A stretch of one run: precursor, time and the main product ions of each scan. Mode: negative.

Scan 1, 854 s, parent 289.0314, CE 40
Major (>10%): 289.0320 / 149.1320 / 187.6957 / 84.1048

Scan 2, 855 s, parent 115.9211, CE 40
Major (>10%): 115.9210 / 99.9261
Minor (<10%): 100.9262

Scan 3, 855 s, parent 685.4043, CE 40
Major (>10%): 381.1597 / 78.9593 / 625.3790 / 625.1851 / 363.1486 / 347.1128 / 372.1426 / 242.8506 / 62.9181 / 240.7970 / 157.9102

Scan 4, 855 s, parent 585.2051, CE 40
Major (>10%): 116.9290 / 180.8909 / 115.9210 / 530.2869 / 528.3242 / 367.6927

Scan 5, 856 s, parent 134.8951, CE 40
Major (>10%): 134.8950
Minor (<10%): 99.9262 / 120.9775

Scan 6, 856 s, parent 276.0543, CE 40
Major (>10%): 131.0139 / 130.0176 / 145.0299 / 276.0555 / 144.0336 / 232.0472 / 142.9248 / 191.0472 / 185.8806

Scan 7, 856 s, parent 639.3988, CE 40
Major (>10%): 395.1765 / 363.1508 / 639.3943 / 302.3070 / 302.2717 / 298.9720 / 537.3359 / 138.1576 / 404.2812
Minor (<10%): 80.9708 / 84.0537

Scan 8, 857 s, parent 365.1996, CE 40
Major (>10%): 120.9773 / 365.2005 / 138.9882 / 302.2829
Minor (<10%): 181.8836 / 50.0140

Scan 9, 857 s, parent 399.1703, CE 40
Major (>10%): 154.9478
Minor (<10%): 399.1704 / 172.9582 / 381.1610 / 383.1389

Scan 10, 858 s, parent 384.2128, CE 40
Major (>10%): 59.0140 / 60.0174 / 61.0181
Minor (<10%): 324.1960 / 302.3092 / 104.0126

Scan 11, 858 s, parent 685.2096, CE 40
Major (>10%): 78.9593 / 381.1591 / 625.1874 / 625.3754 / 302.2838 / 363.1499 / 314.9566 / 538.1556
Minor (<10%): 152.9968 / 594.1390 / 155.9031 / 150.9797 / 80.9339 / 139.9088

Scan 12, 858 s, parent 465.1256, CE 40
Major (>10%): 465.1266 / 116.9289 / 421.1196 / 251.9226 / 302.2863 / 406.0955 / 99.9260 / 447.1171 / 237.8697
Minor (<10%): 59.0139 / 233.9104 / 123.9103 / 94.0520 / 70.0798 / 76.0309 / 132.8645 / 72.9278 / 79.0106

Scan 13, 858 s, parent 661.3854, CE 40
Major (>10%): 661.3844 / 96.9603 / 79.9575
Minor (<10%): 302.2872 / 122.9765 / 283.8474 / 249.2382 / 156.1558 / 391.9667 / 394.1930 / 78.9589 / 97.9825

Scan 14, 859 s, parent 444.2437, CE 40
Major (>10%): 444.2434 / 302.2854
Minor (<10%): 325.1829 / 390.9911 / 299.9876 / 385.0671 / 65.0424 / 302.3193 / 77.9037 / 222.8869 / 122.9367

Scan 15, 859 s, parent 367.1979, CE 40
Major (>10%): 302.2787 / 222.2191 / 209.1841 / 227.7490 / 323.7537

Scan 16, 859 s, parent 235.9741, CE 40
Major (>10%): 59.0140
Minor (<10%): 191.9849 / 235.9740 / 208.9510 / 60.0174

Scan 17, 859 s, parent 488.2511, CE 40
Major (>10%): 488.2495 / 130.0175 / 131.0140 / 444.2427 / 357.2253 / 302.2970 / 356.2305 / 215.8618 / 75.9785

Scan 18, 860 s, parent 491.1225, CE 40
Major (>10%): 491.1230 / 321.9248 / 302.3095 / 302.2773 / 142.9249 / 471.4924 / 75.1099 / 156.8790

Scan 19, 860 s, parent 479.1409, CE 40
Major (>10%): 115.9208 / 479.1374 / 116.9289 / 130.9444 / 302.2834 / 325.1852 / 435.1341 / 234.9879 / 421.1246 / 354.2165 / 253.2166 / 387.3665

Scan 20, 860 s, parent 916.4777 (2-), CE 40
Major (>10%): 916.4705 / 302.2936 / 152.9963 / 290.0883 / 325.1822 / 568.2750 / 1315.8724 / 265.7502 / 143.5417 / 778.9973 / 156.6961

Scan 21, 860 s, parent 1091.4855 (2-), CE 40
Major (>10%): 1091.4923 / 302.3073 / 290.0890 / 325.1850 / 564.1244 / 239.2936 / 414.1460 / 241.2334 / 200.2063

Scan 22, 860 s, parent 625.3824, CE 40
Major (>10%): 381.1599 / 363.1494 / 625.3811
Minor (<10%): 78.9594 / 365.1288 / 210.9561 / 302.2941 / 209.1589 / 438.0113 / 591.3647 / 218.7677

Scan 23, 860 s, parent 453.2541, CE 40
Major (>10%): 59.0140 / 325.1856 / 302.2939 / 183.0130 / 393.2307 / 54.0483

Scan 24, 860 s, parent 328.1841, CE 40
Major (>10%): 328.1852 / 185.0075 / 186.0112
Minor (<10%): 184.0158 / 64.0601 / 84.0549 / 98.1223

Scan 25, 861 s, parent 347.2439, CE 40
Major (>10%): 302.2942 / 293.1803 / 96.9605 / 59.0140 / 312.7763

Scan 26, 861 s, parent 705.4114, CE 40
Major (>10%): 705.4149 / 96.9602 / 302.2964 / 392.9216

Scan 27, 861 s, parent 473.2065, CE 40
Major (>10%): 383.1582 / 228.9297 / 455.1403 / 168.9629 / 423.1150 / 59.9647

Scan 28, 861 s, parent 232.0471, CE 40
Major (>10%): 232.0477 / 143.9257 / 142.9260 / 59.0140
Minor (<10%): 214.9135 / 98.1149 / 141.9304 / 171.0761 / 65.9932

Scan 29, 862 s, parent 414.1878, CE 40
Major (>10%): 168.9634 / 169.9632 / 154.9481 / 414.1894
Minor (<10%): 155.9475 / 382.1577 / 302.2840 / 74.0250 / 186.9743 / 398.1507 / 254.8928 / 258.3229 / 364.1495 / 149.1439 / 389.7110 / 95.9477

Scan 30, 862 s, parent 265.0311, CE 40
Major (>10%): 133.0095 / 265.0312 / 221.0253 / 96.9604 / 131.0144 / 142.9265 / 208.8206
Minor (<10%): 139.0584

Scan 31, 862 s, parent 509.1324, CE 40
Major (>10%): 116.9289 / 326.9410 / 107.9700 / 226.1770 / 51.9324

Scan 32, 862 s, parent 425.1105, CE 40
Major (>10%): 425.1104 / 99.9261 / 361.1487 / 218.9759
Minor (<10%): 183.0126 / 115.9211 / 325.1835 / 282.9385

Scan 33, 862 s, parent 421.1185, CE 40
Major (>10%): 421.1181 / 251.9227 / 233.9123 / 237.8695 / 236.8621 / 261.9433
Minor (<10%): 99.9262 / 234.9191 / 406.0945 / 236.8991 / 177.9035 / 302.2893 / 403.1082 / 235.8920 / 238.8788 / 115.9212 / 237.9083 / 253.8647 / 275.9579 / 246.9200 / 274.2496 / 295.9048

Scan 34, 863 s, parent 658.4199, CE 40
Major (>10%): 658.4190 / 302.2793 / 164.0718 / 165.1028 / 129.9694 / 201.0118

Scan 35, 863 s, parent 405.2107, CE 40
Major (>10%): 405.2104 / 391.1972 / 227.2010 / 59.0140 / 323.1894 / 60.0534

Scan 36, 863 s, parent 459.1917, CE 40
Major (>10%): 154.9479 / 399.1701 / 214.9147 / 270.9234
Minor (<10%): 423.1165 / 441.1245 / 164.8805 / 172.9565

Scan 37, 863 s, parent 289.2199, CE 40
Major (>10%): 289.2169 / 216.2680 / 204.1282

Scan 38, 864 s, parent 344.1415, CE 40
Major (>10%): 344.1425 / 99.9262 / 177.9034 / 178.9039 / 100.9262 / 80.9655 / 115.9212 / 142.9256
Minor (<10%): 71.0653 / 160.8952 / 329.1157 / 176.8964

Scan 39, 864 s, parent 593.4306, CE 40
Major (>10%): 302.3036 / 78.9592 / 410.6575 / 117.1119 / 398.0241 / 269.9632

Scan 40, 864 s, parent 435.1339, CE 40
Major (>10%): 435.1335 / 265.9388 / 302.2772 / 237.8700 / 405.1225 / 302.3112 / 235.8914
Minor (<10%): 79.9574 / 257.0957 / 77.0440

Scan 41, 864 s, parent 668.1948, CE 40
Major (>10%): 78.9593 / 196.8959 / 152.9969 / 302.3032 / 179.8921 / 588.1863 / 655.3242 / 172.9584 / 203.7805 / 141.9605 / 321.1038 / 63.9047

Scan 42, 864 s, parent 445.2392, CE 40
Major (>10%): 445.2414 / 116.9290 / 115.9210 / 302.2879 / 174.9517 / 154.9480
Minor (<10%): 123.9204 / 172.9633

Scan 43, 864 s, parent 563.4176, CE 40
Major (>10%): 142.9254 / 227.2020 / 223.8772 / 111.8748 / 56.0238 / 132.0695 / 96.9209 / 62.9229

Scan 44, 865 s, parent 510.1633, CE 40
Major (>10%): 116.9289 / 115.9211 / 510.1637 / 492.1499 / 164.8958 / 506.1300 / 79.9576 / 99.9260
Minor (<10%): 100.9338 / 302.3051 / 408.2182 / 341.8648 / 80.9745 / 52.0020 / 466.2925 / 124.0088

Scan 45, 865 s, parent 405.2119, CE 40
Major (>10%): 405.2133 / 302.2916 / 391.1960 / 323.1907 / 227.9473 / 396.1757 / 75.8959 / 192.1665 / 121.1119 / 69.0049

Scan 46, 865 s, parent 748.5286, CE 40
Major (>10%): 327.2333 / 78.9593 / 302.3102 / 748.5258 / 302.2719 / 283.2442 / 501.8791 / 60.0100 / 129.9201 / 189.0389

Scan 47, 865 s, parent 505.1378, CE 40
Major (>10%): 505.1373 / 302.2895 / 335.9424 / 232.2484 / 303.2291 / 148.0762

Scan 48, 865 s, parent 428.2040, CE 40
Major (>10%): 182.9788 / 183.9804 / 168.9633 / 428.2012 / 364.1512 / 396.1765 / 169.9626 / 100.9257

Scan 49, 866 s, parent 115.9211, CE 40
Major (>10%): 115.9210 / 99.9260
Minor (<10%): 100.9262

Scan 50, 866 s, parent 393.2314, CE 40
Major (>10%): 149.0092 / 379.2157 / 393.2345 / 361.2067 / 303.1820 / 167.0191 / 319.1774
Minor (<10%): 309.8032 / 133.0382 / 179.8858 / 100.1226

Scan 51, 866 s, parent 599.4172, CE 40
Major (>10%): 277.2194 / 585.6345 / 123.0299 / 50.0313

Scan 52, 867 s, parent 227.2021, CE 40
Major (>10%): 227.2019
Minor (<10%): 56.8000

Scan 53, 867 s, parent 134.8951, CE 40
Major (>10%): 134.8950
Minor (<10%): 99.9261 / 120.9770 / 117.9189 / 54.9050

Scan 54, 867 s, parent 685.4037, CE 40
Major (>10%): 78.9593 / 381.1595 / 625.1877 / 625.3779 / 363.1481 / 152.9960 / 302.3013 / 155.9029 / 538.1511 / 314.9570 / 626.1921
Minor (<10%): 210.9607 / 476.1357 / 284.9408 / 215.9223 / 365.1278 / 95.8603

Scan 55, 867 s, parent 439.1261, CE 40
Major (>10%): 439.1249 / 99.9261 / 375.1647 / 183.0117
Minor (<10%): 232.9926 / 218.9762 / 302.2960 / 115.9211 / 425.1691 / 282.9372 / 337.1870 / 339.2012 / 221.8262 / 286.0740 / 288.8889 / 101.8497 / 64.0939 / 140.0031

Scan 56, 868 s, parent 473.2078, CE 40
Major (>10%): 168.9630 / 228.9292 / 302.2905 / 383.1575 / 423.1141 / 260.8156 / 455.1391 / 459.1293 / 184.7845 / 90.8928 / 50.9223

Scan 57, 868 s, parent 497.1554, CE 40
Major (>10%): 437.1358 / 252.9836 / 302.2828 / 243.8640 / 302.3198 / 393.1434 / 455.1440 / 239.9054 / 238.2543 / 397.0489 / 259.8999 / 145.9409

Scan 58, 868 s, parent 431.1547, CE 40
Major (>10%): 116.9287 / 160.9358 / 142.9254 / 431.1516 / 343.1411 / 387.1488 / 333.8676
Minor (<10%): 422.1956 / 78.9593 / 281.7456 / 168.9238

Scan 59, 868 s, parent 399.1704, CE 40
Major (>10%): 154.9477 / 399.1703
Minor (<10%): 172.9582 / 381.1605

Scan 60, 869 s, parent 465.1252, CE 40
Major (>10%): 465.1263 / 116.9289 / 421.1182 / 251.9231 / 234.9185 / 233.9118 / 59.0140 / 142.9252
Minor (<10%): 302.2834 / 261.9431 / 99.9257 / 422.1266 / 237.8702

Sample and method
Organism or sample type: Mus musculus
MS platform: Thermo Q Exactive HF hybrid Orbitrap
Run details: strain: FVB129 (wild-type control for FMR1); genotype: wild type; material: anterior cingulate cortex; sample source: Anterior Cingulate Cortex; chromatography: Reversed phase; Thermo Hypersil GOLD aQ (100 x 2.1mm,1.9um); treatment: WT
Project: Metabolic analysis of Anterior Cingulate Cortex in two Autism Spectrum Disorder mouse models
